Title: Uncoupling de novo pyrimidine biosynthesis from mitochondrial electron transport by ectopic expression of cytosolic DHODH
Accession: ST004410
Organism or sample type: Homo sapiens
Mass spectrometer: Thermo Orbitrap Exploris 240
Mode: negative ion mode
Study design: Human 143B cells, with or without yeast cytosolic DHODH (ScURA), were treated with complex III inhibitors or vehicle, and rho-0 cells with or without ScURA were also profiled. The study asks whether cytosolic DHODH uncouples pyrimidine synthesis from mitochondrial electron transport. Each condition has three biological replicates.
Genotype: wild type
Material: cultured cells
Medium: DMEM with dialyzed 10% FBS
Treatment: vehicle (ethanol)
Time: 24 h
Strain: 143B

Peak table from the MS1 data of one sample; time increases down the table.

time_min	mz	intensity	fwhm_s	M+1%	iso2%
14.75	379.833	1.0e6	8	-	-
14.75	700.710	7.0e5	6	-	-
14.75	556.752	6.1e5	8	-	-
14.75	399.829	6.1e5	7	35	-
14.75	713.701	5.9e5	4	-	-
14.75	486.797	5.3e5	6	-	-
14.75	358.856	5.0e5	7	-	-
14.75	596.744	4.5e5	5	-	-
14.75	702.709	3.9e5	7	-	-
14.75	388.851	2.5e5	10	-	-
14.75	732.658	2.5e5	8	-	-
14.75	163.062	2.5e5	7	-	-
14.75	774.670	2.1e5	5	-	-
14.75	791.641	1.6e5	9	-	-
14.77	196.939	1.8e6	13	-	-
14.77	440.802	1.2e6	8	37	-
14.77	474.805	1.1e6	7	-	-
14.77	222.924	9.4e5	11	-	-
14.77	610.720	9.3e5	9	-	-
14.77	548.746	7.6e5	8	-	-
14.77	490.780	7.6e5	10	-	-
14.77	493.784	7.0e5	6	53	-
14.77	782.656	6.6e5	8	25	60
14.77	599.749	6.5e5	7	-	-
14.77	672.727	6.3e5	7	-	-
14.77	607.736	5.9e5	8	-	-
14.77	410.833	5.6e5	7	-	-
14.77	426.807	5.6e5	11	-	-
14.77	184.929	5.3e5	13	-	-
14.77	572.726	4.5e5	11	-	-
14.77	501.771	4.4e5	9	-	-
14.77	680.714	4.3e5	6	-	-
14.77	75.009	4.1e5	11	-	-
14.77	433.317	3.3e5	8	-	-
14.77	196.906	2.8e5	9	-	-
14.77	161.957	2.8e5	12	-	-
14.77	502.789	2.5e5	13	-	-
14.77	718.682	2.5e5	5	-	-
14.77	654.710	2.3e5	11	-	-
14.77	776.648	2.1e5	6	-	-
14.77	657.713	2.1e5	12	-	-
14.77	534.770	1.9e5	12	-	-
14.79	194.908	1.8e6	11	-	-
14.79	570.728	1.3e6	10	-	-
14.79	532.772	1.2e6	8	-	-
14.79	676.692	1.1e6	9	-	-
14.79	384.815	1.1e6	10	-	-
14.79	798.630	5.1e5	8	-	-
14.79	400.789	5.0e5	8	-	-
14.79	226.864	5.0e5	14	-	-
14.79	506.754	3.9e5	7	-	-
14.79	626.694	3.5e5	7	-	-
14.79	502.771	3.1e5	7	-	-
14.79	407.816	3.1e5	10	-	-
14.79	292.828	2.7e5	8	-	-
14.79	310.872	2.4e5	6	-	-
14.79	760.674	2.3e5	8	-	-
14.79	670.684	2.1e5	8	-	-
14.79	322.842	1.8e5	7	-	-
14.80	504.756	1.4e6	9	-	-
14.80	358.799	1.1e6	9	-	-
14.80	466.761	5.9e5	11	-	-
14.80	238.859	5.6e5	11	-	-
14.80	97.984	5.2e5	15	-	-
14.80	320.843	5.2e5	11	-	-
14.80	668.705	4.7e5	9	-	-
14.80	380.832	4.6e5	7	-	-
14.80	238.898	4.3e5	5	-	-
14.80	162.948	4.2e5	14	-	-
14.80	692.666	3.9e5	10	-	-
14.80	442.781	3.4e5	8	-	-
14.80	360.835	3.0e5	7	-	-
14.80	688.701	2.9e5	7	-	-
14.80	119.002	2.6e5	9	-	-
14.80	202.940	2.5e5	11	-	-
14.80	184.961	2.2e5	18	-	-
14.80	372.348	1.9e5	7	-	-
14.82	198.905	1.5e6	13	-	-
14.82	154.915	1.3e6	11	-	-
14.82	278.852	8.9e5	10	-	-
14.82	118.958	7.9e5	12	-	-
14.82	360.797	4.0e5	6	-	-
14.82	387.820	3.1e5	9	-	-
14.82	612.718	2.9e5	9	-	-
14.82	456.776	2.9e5	6	-	-
14.82	141.974	2.8e5	9	-	-
14.82	678.690	2.6e5	6	-	-
14.82	172.926	2.4e5	9	-	-
14.82	616.722	2.1e5	9	-	-
14.82	550.744	1.9e5	13	-	-
14.82	584.735	1.5e5	5	-	-
14.83	398.791	1.6e6	9	-	-
14.83	304.869	7.9e5	12	-	-
14.83	480.737	5.7e5	9	-	-
14.83	520.730	4.2e5	7	-	-
14.83	252.905	4.0e5	14	-	-
14.83	564.720	3.7e5	6	-	-
14.83	290.861	2.7e5	13	-	-
14.83	84.009	2.3e5	36	-	-
14.83	684.679	2.2e5	8	-	-
14.83	420.799	2.2e5	7	-	-
14.85	586.702	4.8e5	9	-	-
14.85	73.030	4.3e5	49	-	-
14.85	216.916	3.6e5	13	-	-
14.85	404.825	3.6e5	8	-	-
14.85	74.968	3.3e5	11	-	-
14.85	200.903	2.5e5	6	-	-
14.85	708.640	2.2e5	13	-	-
14.85	441.304	2.1e5	8	-	-
14.85	457.775	1.8e5	4	-	-
14.85	182.929	1.5e5	8	-	-
14.85	281.249	1.1e5	9	-	-
14.85	277.857	1.0e5	6	-	-
14.86	234.894	4.0e5	20	-	-
14.86	336.817	2.0e5	8	-	-
14.86	224.166	1.5e5	21	-	-
14.88	729.674	2.5e5	7	-	-
14.88	356.832	2.2e5	10	-	-
14.88	718.683	1.2e5	5	-	-
14.89	274.887	5.8e5	23	-	-
14.89	250.868	1.5e5	7	-	-
14.91	60.992	1.0e6	7	-	-
14.91	212.912	8.0e5	13	-	-
14.91	61.004	1.6e5	14	-	-
14.91	409.837	9.5e4	7	-	-
14.92	156.946	4.7e5	16	-	-
14.92	157.123	1.6e5	55	-	-
14.92	129.056	1.4e5	20	-	-
14.92	253.217	1.4e5	7	-	-
14.94	124.002	1.0e5	6	-	-
14.96	652.731	3.0e5	7	-	-
14.97	702.709	1.0e5	8	-	-
14.99	212.913	5.7e5	9	-	-
14.99	143.108	1.2e5	6	-	-
15.00	619.746	2.2e5	10	-	-
15.00	591.762	2.1e5	9	-	-
15.00	672.727	1.7e5	9	-	-
15.00	503.792	1.6e5	16	-	-
15.00	811.677	1.5e5	8	-	-
15.00	458.797	1.3e5	9	-	-
15.00	131.071	1.1e5	9	-	-
15.02	697.726	3.9e5	8	-	-
15.02	425.827	1.7e5	7	-	-
15.02	770.704	1.5e5	10	-	-
15.02	705.712	1.4e5	8	-	-
15.03	725.708	1.5e5	6	-	-
15.03	629.753	1.5e5	7	-	-
15.03	244.902	1.4e5	6	-	-
15.03	808.675	1.1e5	7	-	-
15.05	60.999	6.4e5	6	-	-
15.05	603.771	2.7e5	15	-	-
15.05	656.754	2.6e5	18	-	-
15.05	665.740	1.4e5	10	-	-
15.05	89.043	1.4e5	40	-	-
15.06	60.986	6.2e5	5	-	-
15.06	856.673	3.0e5	8	-	-
15.06	575.788	2.7e5	20	-	-
15.06	795.704	2.5e5	11	-	-
15.06	803.691	1.7e5	6	-	-
15.06	417.843	1.3e5	12	-	-
15.06	88.040	1.0e5	7	-	-
15.08	742.721	2.7e5	12	-	-
15.10	375.868	8.0e5	15	-	-
15.10	583.775	2.3e5	15	-	-
15.10	609.757	1.5e5	10	-	-
15.10	297.243	1.3e5	10	-	-
15.11	636.757	4.8e5	6	-	-
15.11	617.743	1.3e5	8	-	-
15.13	166.957	2.0e6	17	-	-
15.13	355.872	8.1e5	29	-	-
15.13	86.975	5.4e5	22	-	-
15.13	648.766	3.8e5	26	-	-
15.13	762.717	2.2e5	25	-	-
15.13	409.854	1.7e5	8	-	-
15.13	102.056	1.3e5	20	-	-
15.13	176.961	9.9e4	13	-	-
15.14	156.946	5.9e5	10	-	-
15.14	734.735	5.8e5	15	-	-
15.14	567.801	3.8e5	14	-	-
15.14	709.735	2.4e5	29	-	-
15.14	779.730	2.4e5	14	-	-
15.14	237.134	1.7e5	41	-	-
15.14	241.217	1.3e5	5	-	-
15.16	628.770	7.5e5	21	-	-
15.16	665.778	3.5e5	13	-	-
15.16	707.734	2.2e5	16	-	-
15.16	335.899	1.7e5	11	-	-
15.16	715.720	1.7e5	10	-	-
15.16	314.900	1.5e5	23	-	-
15.17	701.748	3.4e5	18	-	-
15.17	342.882	2.5e5	15	-	-
15.17	469.823	2.1e5	18	-	-
15.17	94.990	1.8e5	27	-	-
15.17	825.708	1.2e5	7	-	-
15.17	87.009	1.2e5	7	-	-
15.17	60.975	1.1e5	8	-	-
15.19	408.854	9.7e5	25	-	-
15.19	681.752	5.5e5	14	-	-
15.19	61.000	5.4e5	5	-	-
15.19	446.845	3.9e5	20	-	-
